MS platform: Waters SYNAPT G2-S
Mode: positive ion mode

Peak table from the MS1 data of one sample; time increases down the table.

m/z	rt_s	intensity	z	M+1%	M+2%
502.330	776	1.1e3	-	-	-
335.074	776	8.5e2	-	-	-
669.193	781	1.7e3	-	-	-
523.356	781	1.6e3	-	-	-
149.045	781	1.5e3	-	-	-
133.050	781	1.4e3	-	-	-
602.413	781	1.2e3	-	-	-
764.462	781	1.2e3	-	-	-
758.748	785	1.6e3	1	71	-
782.043	785	1.2e3	-	-	-
123.117	785	1.2e3	-	-	-
586.329	785	9.7e2	-	-	-
356.297	785	9.5e2	-	-	-
785.519	790	1.4e3	-	-	-
797.595	790	1.4e3	-	-	-
759.122	790	1.3e3	-	-	-
815.533	790	1.2e3	-	-	-
135.117	790	1.2e3	-	-	-
760.161	790	1.2e3	-	-	-
576.246	790	1.0e3	-	-	-
758.860	790	8.5e2	2	132	-
595.217	794	1.7e3	-	-	-
840.577	794	1.6e3	-	-	-
354.281	794	1.5e3	-	-	-
763.592	794	1.4e3	-	-	-
759.035	794	1.3e3	-	-	-
814.560	794	1.3e3	-	-	-
769.507	794	1.2e3	-	-	-
784.533	799	1.6e3	-	-	-
726.503	799	1.6e3	-	-	-
286.220	799	1.5e3	-	-	-
827.541	799	1.5e3	-	-	-
758.814	799	1.5e3	-	-	-
760.067	799	1.3e3	-	-	-
842.570	799	1.3e3	-	-	-
782.478	799	1.2e3	-	-	-
760.045	799	1.0e3	-	-	-
829.481	802	1.7e3	-	-	-
573.486	802	1.6e3	-	-	-
725.556	802	1.5e3	-	-	-
782.679	802	1.3e3	-	-	-
759.104	802	1.3e3	-	-	-
840.553	802	1.2e3	-	-	-
759.081	802	1.1e3	-	-	-
695.501	802	1.1e3	-	-	-
570.455	802	1.1e3	-	-	-
717.560	802	1.0e3	-	-	-
758.974	802	1.0e3	3	123	-
759.214	806	1.7e3	-	-	-
756.507	806	1.7e3	-	-	-
818.597	806	1.5e3	-	-	-
502.327	806	1.5e3	-	-	-
760.256	806	1.5e3	-	-	-
781.668	806	1.4e3	-	-	-
759.179	806	1.2e3	-	-	-
759.239	806	1.1e3	-	-	-
760.323	806	1.1e3	-	-	-
782.207	806	1.0e3	-	-	-
766.576	811	1.7e3	-	-	-
758.949	811	1.6e3	-	-	-
782.493	811	1.6e3	-	-	-
760.304	811	1.5e3	-	-	-
760.094	811	1.5e3	-	-	-
759.193	811	1.4e3	-	-	-
759.873	811	1.3e3	-	-	-
849.590	811	1.2e3	-	-	-
727.508	811	1.2e3	-	-	-
759.499	815	1.6e3	-	-	-
760.185	815	1.2e3	3	145	-
759.935	815	1.2e3	3	160	-
808.981	820	1.6e3	-	-	-
841.480	820	1.5e3	-	-	-
808.825	820	1.4e3	-	-	-
689.554	820	1.3e3	-	-	-
600.504	820	1.3e3	-	-	-
704.578	820	1.0e3	-	-	-
807.283	824	1.6e3	-	-	-
808.999	824	1.6e3	-	-	-
760.211	824	1.6e3	-	-	-
806.984	824	1.3e3	-	-	-
764.571	824	1.0e3	-	-	-
807.065	829	1.7e3	3	100	-
829.053	829	1.6e3	-	-	-
806.799	829	1.6e3	3	111	-
808.841	829	1.4e3	-	-	-
724.484	829	1.3e3	-	-	-
806.435	832	1.7e3	-	-	-
297.078	832	1.4e3	-	-	-
808.874	832	1.2e3	3	134	-
806.340	841	1.5e3	-	-	-
830.062	841	1.2e3	-	-	-
806.036	845	1.7e3	3	94	-
735.435	845	1.6e3	-	-	-
734.539	845	1.6e3	-	-	-
806.399	845	1.5e3	3	109	-
696.576	845	1.4e3	-	-	-
170.096	845	1.0e3	-	-	-
798.600	850	1.5e3	-	-	-
563.295	850	1.5e3	-	-	-
646.300	850	1.4e3	-	-	-
